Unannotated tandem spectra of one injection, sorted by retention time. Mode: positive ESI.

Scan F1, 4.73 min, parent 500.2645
strong (>30%): 197.118 211.133
medium (5-30%): 196.111 198.121 210.127 211.097 212.137 500.265

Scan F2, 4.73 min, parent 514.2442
strong (>30%): 225.112
medium (5-30%): 183.102 184.087 224.107 226.116
weak (<5%): 182.096

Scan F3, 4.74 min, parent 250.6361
strong (>30%): 197.117
medium (5-30%): 177.083 182.094 183.105 196.111 198.120 211.129
weak (<5%): 79.055 106.065

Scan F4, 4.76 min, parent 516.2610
strong (>30%): 183.102 225.114
medium (5-30%): 184.088 224.107 226.115

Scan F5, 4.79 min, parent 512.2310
strong (>30%): 225.114
medium (5-30%): 183.103 184.087 224.108 226.117

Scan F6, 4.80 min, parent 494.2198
strong (>30%): 183.102 197.118 210.129 211.135 225.114
medium (5-30%): 184.105 429.230 447.247 465.253 466.258

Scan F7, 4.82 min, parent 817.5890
strong (>30%): 355.265 373.276
medium (5-30%): 337.255 356.268 374.280
weak (<5%): 159.118

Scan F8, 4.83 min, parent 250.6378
strong (>30%): 98.056 197.119
medium (5-30%): 106.071 166.075 172.041 183.107 196.113 198.123 210.128 211.136

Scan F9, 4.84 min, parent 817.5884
strong (>30%): 355.265 373.276
medium (5-30%): 159.117 337.254 356.268 374.279
weak (<5%): 338.257 341.249 391.286

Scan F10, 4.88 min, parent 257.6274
strong (>30%): 183.105
medium (5-30%): 144.042 144.089 156.091 169.090 182.099 184.088 184.110 225.117 241.136

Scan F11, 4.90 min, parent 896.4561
strong (>30%): 120.082 183.103
medium (5-30%): 129.101 136.078 182.097 186.092 187.069 226.119 263.056 482.278

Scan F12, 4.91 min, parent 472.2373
strong (>30%): 183.103 199.098
medium (5-30%): 182.095 184.087 198.091 200.101
weak (<5%): 184.106

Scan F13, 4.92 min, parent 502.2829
strong (>30%): 197.119 211.098 211.134 502.284
medium (5-30%): 183.104 196.114 198.122 210.127 212.101 212.138

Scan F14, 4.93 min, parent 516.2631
strong (>30%): 225.114
medium (5-30%): 183.103 184.089 197.118 211.131 224.109 226.116

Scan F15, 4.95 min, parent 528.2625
strong (>30%): 183.103 239.130
medium (5-30%): 184.088 184.104 225.114 238.123 240.132

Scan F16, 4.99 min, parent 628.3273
strong (>30%): 183.103 209.083
medium (5-30%): 184.106 208.076 210.086 355.192
weak (<5%): 182.097

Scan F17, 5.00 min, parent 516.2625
strong (>30%): 183.103 225.114
medium (5-30%): 184.087 224.108 226.117

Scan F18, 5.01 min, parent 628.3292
strong (>30%): 183.103 197.119 209.082 225.113
medium (5-30%): 184.106 196.111 198.120 208.077 210.086 355.187

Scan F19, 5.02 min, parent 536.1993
strong (>30%): 263.061
medium (5-30%): 183.104 184.104 197.119 225.116 226.114 262.055 264.063 516.333 534.250

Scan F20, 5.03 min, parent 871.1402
strong (>30%): 216.099 329.184
medium (5-30%): 129.102 136.075 181.062 181.098 217.098 330.186 399.186 442.269

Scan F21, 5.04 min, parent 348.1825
strong (>30%): 197.120
medium (5-30%): 166.048 196.112 198.123 284.107 303.195 348.180
weak (<5%): 150.976 199.097 215.178

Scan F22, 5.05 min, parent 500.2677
strong (>30%): 197.119 211.134
medium (5-30%): 196.112 210.130 212.138 500.268

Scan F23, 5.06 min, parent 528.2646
strong (>30%): 183.103 239.130
medium (5-30%): 184.086 238.120 240.132
weak (<5%): 182.095 241.107

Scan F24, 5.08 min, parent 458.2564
strong (>30%): 183.103
medium (5-30%): 182.097 184.106

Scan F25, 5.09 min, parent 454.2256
strong (>30%): 183.103
medium (5-30%): 182.096 184.106

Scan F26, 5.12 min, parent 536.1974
strong (>30%): 183.103 263.060
medium (5-30%): 182.097 184.106 264.063

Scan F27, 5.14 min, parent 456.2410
strong (>30%): 183.103
medium (5-30%): 182.096 184.106

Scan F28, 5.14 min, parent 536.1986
strong (>30%): 183.103 263.060
medium (5-30%): 182.097 184.106 264.064

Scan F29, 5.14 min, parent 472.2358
strong (>30%): 199.097 274.144
medium (5-30%): 146.060 164.071 171.102 183.103 200.102
weak (<5%): 198.091

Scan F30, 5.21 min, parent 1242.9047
strong (>30%): 355.265 373.275 426.323 817.584
medium (5-30%): 356.268 374.279 391.284 427.326 431.278 818.588

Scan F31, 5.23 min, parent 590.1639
strong (>30%): 531.150 590.163
medium (5-30%): 532.154 588.169
weak (<5%): 197.117 472.136 529.156 533.153

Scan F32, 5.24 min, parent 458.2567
strong (>30%): 183.103
medium (5-30%): 182.096 184.106

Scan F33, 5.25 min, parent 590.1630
strong (>30%): 531.151 590.163
medium (5-30%): 532.153 588.169
weak (<5%): 472.136 529.153 533.157

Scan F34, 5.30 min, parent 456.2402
strong (>30%): 183.103
medium (5-30%): 182.096 184.106

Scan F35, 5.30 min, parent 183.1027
strong (>30%): 166.076 181.087 183.102
medium (5-30%): 116.061 153.065 154.075 165.070 167.076 168.079 180.080

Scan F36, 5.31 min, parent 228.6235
strong (>30%): 166.076 183.102
medium (5-30%): 165.069 167.080 168.081 174.055 181.087 182.096 184.107 199.074

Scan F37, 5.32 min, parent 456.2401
strong (>30%): 183.103
medium (5-30%): 182.096 184.106

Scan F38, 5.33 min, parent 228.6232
strong (>30%): 166.075 183.101
medium (5-30%): 115.051 163.061 167.080 168.085 174.056 182.097 184.108 199.073

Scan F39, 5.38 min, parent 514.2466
strong (>30%): 225.113
medium (5-30%): 183.103 184.087 184.105 224.107 226.117

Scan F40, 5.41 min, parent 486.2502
strong (>30%): 213.113
medium (5-30%): 146.060 198.090 212.107 214.116 274.144

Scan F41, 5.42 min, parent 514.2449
strong (>30%): 183.103 225.113
medium (5-30%): 184.089 197.120 211.135 224.106 226.116 241.108
weak (<5%): 182.096 199.098

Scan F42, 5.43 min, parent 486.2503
strong (>30%): 213.113
medium (5-30%): 146.060 197.118 198.090 212.107 214.116 274.143

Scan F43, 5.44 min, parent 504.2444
strong (>30%): 183.103
medium (5-30%): 182.094 184.106 197.119
weak (<5%): 181.086

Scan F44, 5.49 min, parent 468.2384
strong (>30%): 197.117
medium (5-30%): 183.101 196.111 198.120 431.252 449.255
weak (<5%): 182.101 413.236

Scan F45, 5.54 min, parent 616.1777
strong (>30%): 557.164 616.177
medium (5-30%): 558.166 614.180
weak (<5%): 498.151 555.170 559.167

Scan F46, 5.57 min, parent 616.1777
strong (>30%): 557.164 616.177
medium (5-30%): 558.167 614.182
weak (<5%): 498.151 555.170 559.168

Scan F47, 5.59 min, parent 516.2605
strong (>30%): 199.097 241.108
medium (5-30%): 198.091 200.100 240.102 242.111

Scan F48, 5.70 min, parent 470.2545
strong (>30%): 197.118
medium (5-30%): 183.102 196.112 198.121

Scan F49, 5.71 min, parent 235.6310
strong (>30%): 183.102 197.118
medium (5-30%): 181.088 182.094 184.105 198.123
weak (<5%): 163.063 166.077 196.111

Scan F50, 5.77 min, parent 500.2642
strong (>30%): 225.113
medium (5-30%): 183.102 184.089 224.106 226.116
weak (<5%): 182.097

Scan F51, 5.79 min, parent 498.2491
strong (>30%): 225.112
medium (5-30%): 183.102 184.086 224.106 226.116

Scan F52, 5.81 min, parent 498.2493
strong (>30%): 183.102 225.112
medium (5-30%): 182.095 184.087 224.106 226.116

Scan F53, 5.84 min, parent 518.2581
strong (>30%): 197.118
medium (5-30%): 196.111 198.121

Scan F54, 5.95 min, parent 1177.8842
strong (>30%): 357.278 358.281
medium (5-30%): 339.268 375.288 376.292 785.592 786.594

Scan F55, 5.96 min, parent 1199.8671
strong (>30%): 415.281
medium (5-30%): 413.266 416.284 433.292 434.295 807.573 808.577

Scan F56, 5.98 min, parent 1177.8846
strong (>30%): 357.278
medium (5-30%): 339.268 358.281 375.288 785.590
weak (<5%): 786.595

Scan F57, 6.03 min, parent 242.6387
strong (>30%): 197.117
medium (5-30%): 182.093 196.110 198.121 211.133
weak (<5%): 163.061

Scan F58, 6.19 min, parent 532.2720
strong (>30%): 211.133
medium (5-30%): 196.111 197.118 198.119 210.128 212.138 440.280 529.367 530.371
weak (<5%): 484.271

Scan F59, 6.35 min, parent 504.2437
strong (>30%): 229.089
medium (5-30%): 183.101 214.068 228.083 230.093 231.086

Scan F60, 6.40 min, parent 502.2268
strong (>30%): 229.090
medium (5-30%): 183.101 214.065 228.082 230.095

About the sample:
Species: Mus musculus
Acquired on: impact
Extract: methanol-water (1:1)
Material: caecum tissue
Method: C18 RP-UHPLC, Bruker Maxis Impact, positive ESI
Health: healthy
Dataset: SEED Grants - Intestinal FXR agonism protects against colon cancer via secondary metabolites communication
